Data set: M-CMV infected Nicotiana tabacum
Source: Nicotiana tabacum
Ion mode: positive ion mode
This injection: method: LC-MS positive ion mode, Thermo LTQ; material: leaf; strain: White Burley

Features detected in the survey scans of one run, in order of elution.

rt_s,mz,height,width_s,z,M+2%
240,323.3,2.2e4,3,-,-
240,262.1,1.8e4,2,-,-
240,602.4,1.5e4,4,-,-
240,463.4,1.2e4,4,-,-
240,299.1,1.0e4,3,-,-
240,388.2,1.0e4,4,-,-
240,387.3,1.0e4,6,-,-
240,512.6,8.3e3,3,-,-
241,264.2,4.8e4,2,-,-
241,242.1,2.6e4,3,-,-
241,265.2,1.5e4,2,-,-
241,821.5,1.5e4,4,-,-
241,263.2,1.2e4,2,-,-
241,221.2,1.2e4,8,-,-
241,322.2,1.1e4,3,-,-
241,410.2,1.1e4,3,-,-
241,173.1,4.3e4,3,-,-
241,222.0,4.1e4,2,-,-
241,822.4,2.6e4,2,-,-
241,223.2,1.7e4,31,-,-
241,839.5,1.4e4,3,-,-
241,511.5,1.1e4,3,-,-
241,494.5,9.1e3,7,-,-
241,457.4,8.5e3,6,-,-
241,282.1,4.9e4,2,-,-
241,225.2,3.2e4,3,-,-
241,85.0,1.8e4,61,-,-
241,700.3,1.7e4,2,-,-
241,414.4,1.2e4,4,-,-
241,578.9,1.0e4,3,-,-
241,338.2,8.4e3,10,-,-
242,224.2,3.2e4,3,-,-
242,247.2,2.3e4,2,-,-
242,246.1,2.3e4,4,-,-
242,346.2,2.2e4,3,-,-
242,248.2,9.0e3,5,-,-
242,308.2,3.2e4,3,-,-
242,313.3,1.6e4,6,-,-
243,413.4,2.9e4,4,-,-
243,230.2,1.3e4,4,-,-
243,526.3,1.2e4,3,-,-
243,380.2,8.4e3,4,-,-
243,441.4,8.4e3,4,-,-
243,476.1,2.1e4,2,1,-
243,368.3,1.5e4,4,-,-
243,155.1,1.3e4,60,-,-
243,554.5,1.1e4,3,-,-
244,822.6,4.0e4,4,-,-
244,805.3,2.6e4,2,1,-
244,548.3,2.3e4,2,1,27
244,700.2,2.0e4,2,-,-
244,373.4,1.9e4,2,-,-
244,101.1,1.6e4,34,-,-
244,103.1,1.6e4,73,-,-
244,533.5,1.1e4,4,-,-
244,877.3,1.1e4,5,1,-
244,514.5,9.7e3,4,1,-
244,519.5,9.4e3,4,-,-
244,879.4,8.6e3,2,-,-
244,340.3,1.3e4,3,-,-
244,547.5,1.2e4,3,-,-
244,553.3,1.2e4,2,-,-
244,876.3,1.0e4,4,-,-
244,531.2,8.9e3,4,-,-
244,562.1,8.4e3,3,-,-
244,627.5,8.3e3,2,-,-
245,192.1,1.7e4,7,-,-
245,294.2,1.4e4,3,-,-
245,411.3,9.4e3,4,-,-
246,308.2,3.7e4,2,-,-
246,981.4,3.0e4,2,1,25
246,392.2,1.5e4,4,-,-
246,291.2,1.1e4,8,-,-
246,235.1,2.6e4,4,-,-
246,242.2,1.9e4,4,-,-
246,359.4,9.9e3,6,-,-
246,486.3,9.2e3,3,-,-
246,836.7,9.2e3,4,-,-
246,491.3,9.1e3,4,-,-
246,243.3,8.4e3,6,-,-
246,537.3,8.1e3,13,-,-
247,839.2,3.5e4,2,1,-
247,249.2,3.4e4,2,-,-
247,837.7,3.0e4,2,-,-
247,268.2,2.6e4,2,-,-
247,269.3,1.2e4,4,-,-
247,354.3,9.9e3,3,-,-
247,865.5,9.4e3,4,-,-
247,524.4,9.2e3,8,-,-
247,469.4,8.2e3,3,-,-
247,875.2,1.1e4,3,-,-
247,273.3,8.8e3,7,-,-
248,634.2,1.2e4,2,-,-
248,298.2,1.1e4,3,-,-
248,292.2,1.0e4,3,-,-
248,191.1,4.0e4,2,-,-
250,86.3,1.6e4,13,-,-
250,593.2,2.7e4,2,1,-
250,494.4,1.0e4,3,-,-
250,638.3,9.7e3,2,1,-
250,525.5,2.5e4,2,-,-
250,584.3,2.2e4,2,1,-
250,179.4,2.1e4,7,-,-
250,575.4,2.1e4,2,-,-
250,821.8,1.8e4,2,-,-
250,520.3,1.7e4,2,-,-
250,576.5,1.3e4,2,-,-
250,968.6,1.3e4,2,-,-
250,560.5,1.2e4,3,-,-
250,539.5,1.1e4,3,-,-
251,294.0,5.0e4,2,-,-
251,969.3,4.5e4,2,1,22
251,216.2,3.4e4,2,-,-
251,389.4,2.9e4,3,-,-
251,390.4,2.2e4,3,-,-
251,295.1,2.1e4,4,-,-
251,299.3,1.9e4,2,-,-
251,242.3,1.9e4,3,-,-
251,752.1,1.9e4,2,1,-
251,238.3,1.6e4,2,-,-
251,340.3,1.5e4,3,-,-
251,992.6,1.5e4,3,1,-
251,345.4,1.4e4,2,-,-
251,530.4,1.4e4,4,-,-
251,411.5,1.3e4,3,-,-
251,485.3,1.3e4,3,-,-
251,552.6,1.2e4,3,-,-
251,412.5,9.5e3,2,-,-
251,241.3,3.7e4,2,-,-
252,827.4,1.5e4,3,-,-
252,347.5,1.7e4,2,-,-
252,329.3,1.3e4,3,-,-
252,368.3,1.2e4,2,-,-
252,611.3,1.1e4,4,-,-
252,634.3,1.1e4,3,1,-
252,369.3,8.4e3,4,-,-
253,407.3,4.6e4,2,1,-
253,207.2,3.5e4,2,-,-
253,402.2,3.3e4,2,1,-
253,341.5,2.5e4,4,-,-
253,837.2,2.0e4,5,1,-
253,536.0,1.3e4,3,-,-
253,859.5,1.1e4,2,-,-
253,531.2,3.3e4,3,-,-
253,218.1,2.6e4,3,-,-
254,254.2,1.6e4,3,-,-
254,240.2,1.5e4,4,-,-
254,523.4,1.4e4,2,-,-
254,524.3,1.1e4,3,-,-
254,282.2,1.1e4,6,-,-
254,522.4,2.1e4,2,-,-
254,193.1,2.0e4,2,-,-
254,277.3,1.1e4,5,-,-
254,187.1,3.2e4,4,-,-
254,390.3,2.5e4,3,-,-
254,255.2,2.5e4,3,-,-
254,327.3,9.7e3,3,-,-
255,291.2,1.5e4,3,-,-
255,344.2,1.0e4,5,-,-
255,309.1,3.4e4,2,-,-
255,238.2,2.2e4,3,-,-
255,839.2,1.6e4,2,-,-
255,260.2,1.6e4,2,-,-
255,821.3,1.2e4,2,-,-
255,793.5,8.9e3,3,1,-
256,554.4,4.1e4,2,1,15
256,375.3,9.8e3,8,-,-
256,362.3,8.9e3,9,-,-
256,440.7,8.2e3,3,-,-
256,489.5,2.1e4,3,-,-
256,548.1,1.7e4,3,-,-
257,237.2,2.7e4,2,-,-
257,411.3,8.8e3,3,-,-
257,464.4,8.5e3,3,-,-
257,976.7,1.8e4,2,-,-
257,433.4,1.4e4,3,-,-
257,511.5,8.9e3,4,-,-
257,268.2,2.4e4,2,-,-
257,953.9,2.0e4,3,-,-
257,824.3,1.5e4,2,1,-
257,492.4,1.4e4,2,-,-
257,519.4,9.1e3,7,1,-
258,829.5,2.4e4,3,-,-
258,664.3,1.6e4,3,1,-
258,669.6,1.2e4,3,-,-
258,290.4,4.1e4,2,-,-
258,107.0,1.2e4,26,-,-
259,323.3,3.2e4,4,-,-
259,317.4,1.1e4,6,-,-
259,520.2,8.1e3,5,-,-
260,405.3,2.6e4,2,-,-
260,208.1,2.6e4,3,-,-
260,226.1,2.1e4,2,-,-
260,390.3,1.8e4,3,-,-
260,406.3,1.3e4,2,-,-
260,334.4,8.7e3,3,-,-
260,286.3,1.7e4,4,-,-
260,300.3,1.5e4,4,-,-
260,315.3,1.3e4,2,-,-
260,404.2,1.1e4,3,-,-
